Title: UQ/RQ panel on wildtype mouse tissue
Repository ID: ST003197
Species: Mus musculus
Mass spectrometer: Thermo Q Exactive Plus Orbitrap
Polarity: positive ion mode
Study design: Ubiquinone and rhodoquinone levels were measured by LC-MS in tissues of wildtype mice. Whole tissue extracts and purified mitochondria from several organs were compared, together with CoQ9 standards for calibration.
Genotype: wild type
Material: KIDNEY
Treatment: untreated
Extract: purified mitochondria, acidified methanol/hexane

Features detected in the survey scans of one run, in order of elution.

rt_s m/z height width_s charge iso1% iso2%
583 828.028 1.1e5 2 - - -
583 826.968 1.0e5 1 - - -
583 974.389 8.4e4 1 - - -
583 850.973 8.0e4 1 - - -
583 873.717 7.2e4 2 - - -
583 605.360 7.1e4 2 - - -
583 988.376 6.5e4 1 - - -
583 684.888 4.0e4 1 - - -
584 839.934 1.5e5 2 - - -
584 891.447 1.4e5 1 - - -
584 995.389 1.2e5 2 - - -
584 854.961 1.2e5 2 2 125 -
584 876.467 1.1e5 1 - - -
584 881.459 9.5e4 1 2 81 -
584 896.924 9.2e4 1 1 84 -
584 978.384 7.4e4 1 - - -
584 600.355 6.0e4 1 - - -
584 631.508 4.8e4 3 - - -
584 859.738 3.8e4 1 - - -
584 814.003 1.5e5 1 - - -
584 900.467 1.4e5 1 - - -
584 818.477 1.4e5 2 - - -
584 867.978 1.3e5 2 - - -
584 874.724 1.3e5 9 - - -
584 899.464 1.2e5 3 - - -
584 876.487 1.2e5 1 - - -
584 818.015 1.2e5 1 - - -
584 880.976 1.2e5 2 - - -
584 843.961 1.1e5 2 - - -
584 777.013 1.1e5 2 - - -
584 981.389 1.1e5 2 - - -
584 860.966 1.0e5 2 - - -
584 931.437 9.9e4 1 - - -
584 614.360 9.1e4 2 2 86 -
584 886.731 8.6e4 5 - - -
584 907.936 8.1e4 1 - - -
584 606.866 8.0e4 2 - - -
584 954.394 7.7e4 1 - - -
584 973.387 7.5e4 1 - - -
584 986.375 7.4e4 2 - - -
584 718.562 7.2e4 5 - - -
584 711.513 6.2e4 5 - - -
584 791.015 1.5e5 2 - - -
584 879.466 1.3e5 1 2 76 -
584 796.004 1.3e5 2 - - -
584 909.922 1.3e5 1 - - -
584 899.741 1.2e5 1 - - -
584 915.445 1.2e5 2 - - -
584 823.946 1.2e5 1 1 70 101
584 864.970 1.1e5 2 - - -
584 800.457 1.1e5 2 - - -
584 836.962 1.1e5 1 - - -
584 842.974 1.0e5 1 - - -
584 856.967 9.7e4 2 - - -
584 922.411 9.2e4 2 - - -
584 983.395 7.2e4 1 - - -
584 958.383 7.0e4 1 - - -
584 606.551 5.5e4 2 - - -
584 729.561 1.2e5 3 - - -
584 826.949 1.2e5 1 - - -
584 799.001 1.1e5 3 - - -
584 857.969 9.7e4 3 - - -
584 874.968 8.3e4 1 1 72 -
584 859.972 8.2e4 1 - - -
584 604.861 6.4e4 1 - - -
584 759.437 5.0e4 2 - - -
584 855.975 1.2e5 3 - - -
584 842.961 1.0e5 2 - - -
584 706.541 1.0e5 2 - - -
584 779.987 9.5e4 3 - - -
584 895.933 8.6e4 2 - - -
584 980.392 8.3e4 1 - - -
584 876.980 8.2e4 1 2 149 -
584 891.957 7.8e4 1 - - -
584 987.386 6.9e4 2 - - -
584 933.428 6.4e4 1 - - -
584 931.932 6.1e4 1 2 160 -
584 734.708 5.0e4 3 - - -
584 944.498 1.5e5 1 - - -
584 895.470 1.4e5 2 - - -
584 792.005 1.3e5 2 - - -
584 841.948 1.3e5 1 2 122 -
584 906.458 1.2e5 1 - - -
584 776.005 1.2e5 2 - - -
584 789.011 1.2e5 2 - - -
584 730.568 1.1e5 3 - - -
584 808.948 1.0e5 1 - - -
584 710.510 9.7e4 3 - - -
584 605.865 8.8e4 2 - - -
584 903.465 8.6e4 1 - - -
584 830.975 8.3e4 2 - - -
584 943.464 8.1e4 1 - - -
584 894.951 7.3e4 1 - - -
584 716.538 6.6e4 3 - - -
584 887.930 5.6e4 1 - - -
584 612.617 3.9e4 1 - - -
584 817.001 1.6e5 2 1 69 -
584 828.459 1.6e5 1 - - -
584 702.544 1.5e5 3 - - -
584 872.710 1.4e5 6 - - -
584 890.430 1.3e5 2 - - -
584 916.429 1.2e5 2 - - -
584 873.452 1.2e5 2 2 84 -
584 870.973 1.1e5 1 2 148 -
584 869.962 1.0e5 1 - - -
584 914.440 1.0e5 2 - - -
584 862.970 9.9e4 2 - - -
584 941.451 9.3e4 1 - - -
584 982.394 8.1e4 2 - - -
584 698.407 7.5e4 2 2 112 -
584 764.983 6.5e4 3 1 69 -
584 767.992 6.1e4 2 - - -
584 799.675 4.4e4 1 - - -
584 875.469 1.6e5 2 1 84 75
584 772.987 1.4e5 2 1 46 -
584 790.013 1.3e5 3 - - -
584 872.458 1.3e5 2 2 75 -
584 839.454 1.1e5 1 - - -
584 869.972 1.0e5 2 - - -
584 868.978 9.3e4 2 - - -
584 697.896 8.9e4 2 - - -
584 916.457 8.5e4 4 - - -
584 945.489 8.5e4 1 - - -
584 837.962 8.2e4 3 - - -
584 885.952 6.9e4 1 - - -
584 600.849 5.2e4 1 - - -
584 857.957 1.6e5 1 1 80 -
584 771.991 1.5e5 2 - - -
584 844.953 1.2e5 2 - - -
584 889.450 1.2e5 1 - - -
584 901.476 1.2e5 1 - - -
584 763.999 1.0e5 3 - - -
584 832.954 9.8e4 2 - - -
584 831.961 8.2e4 1 - - -
585 863.963 9.8e4 3 - - -
585 870.959 8.8e4 1 - - -
585 912.445 7.6e4 1 - - -
585 812.950 6.9e4 2 - - -
585 873.471 8.9e4 2 - - -
585 946.366 8.7e4 0 - - -
585 908.486 1.3e5 3 - - -
585 804.014 7.9e4 1 - - -
585 706.537 1.3e5 54 - - -
585 834.947 6.8e4 1 1 81 -
585 781.486 1.5e5 1 - - -
585 844.973 6.5e4 1 - - -
585 760.004 5.3e4 1 - - -
585 753.544 1.5e5 1 - - -
585 853.467 1.3e5 1 - - -
585 797.003 8.1e4 2 - - -
585 848.615 6.6e4 6 - - -
585 976.777 5.2e4 1 - - -
585 619.187 4.4e4 1 - - -
585 765.995 4.3e4 1 - - -
585 779.575 1.2e5 3 - - -
585 805.008 8.7e4 1 - - -
585 779.453 5.3e4 2 - - -
585 880.475 9.9e4 1 - - -
585 803.482 7.9e4 1 - - -
585 891.470 7.8e4 1 - - -
585 858.737 6.5e4 7 1 55 -
585 741.796 5.8e4 1 - - -
586 702.553 1.3e5 4 - - -
586 907.481 8.9e4 1 - - -
586 764.235 7.8e4 1 - - -
586 707.544 6.6e4 16 - - -
586 875.730 5.9e4 5 - - -
586 927.757 1.4e5 5 - - -
586 740.249 1.3e5 16 2 99 -
586 912.742 4.9e4 1 - - -
586 726.531 4.2e4 2 - - -
586 873.713 6.7e4 4 - - -
586 862.630 4.9e4 2 - - -
586 740.798 1.5e5 8 - - -
586 874.483 1.2e5 1 - - -
586 851.480 9.0e4 1 - - -
586 831.700 8.0e4 17 - - -
586 882.483 7.9e4 1 - - -
586 826.449 7.3e4 1 - - -
586 895.486 6.4e4 1 - - -
586 912.543 6.0e4 1 - - -
586 610.336 5.9e4 6 - - -
586 740.875 4.9e4 1 - - -
586 781.576 1.5e5 1 - - -
586 735.442 9.9e4 4 1 33 -
586 890.441 9.7e4 2 1 82 -
586 799.670 8.0e4 6 - - -
586 624.349 6.1e4 6 - - -
586 701.561 1.1e5 11 - - -
586 803.491 7.6e4 1 - - -
586 824.611 7.3e4 2 - - -
586 827.473 6.4e4 2 - - -
586 855.424 5.7e4 1 - - -
587 805.591 9.1e4 2 - - -
587 898.469 5.7e4 1 - - -
587 797.017 4.1e4 2 - - -
587 888.568 7.9e4 1 - - -
587 766.826 7.8e4 73 - - -
587 906.475 7.7e4 2 - - -
587 760.001 5.3e4 2 - - -
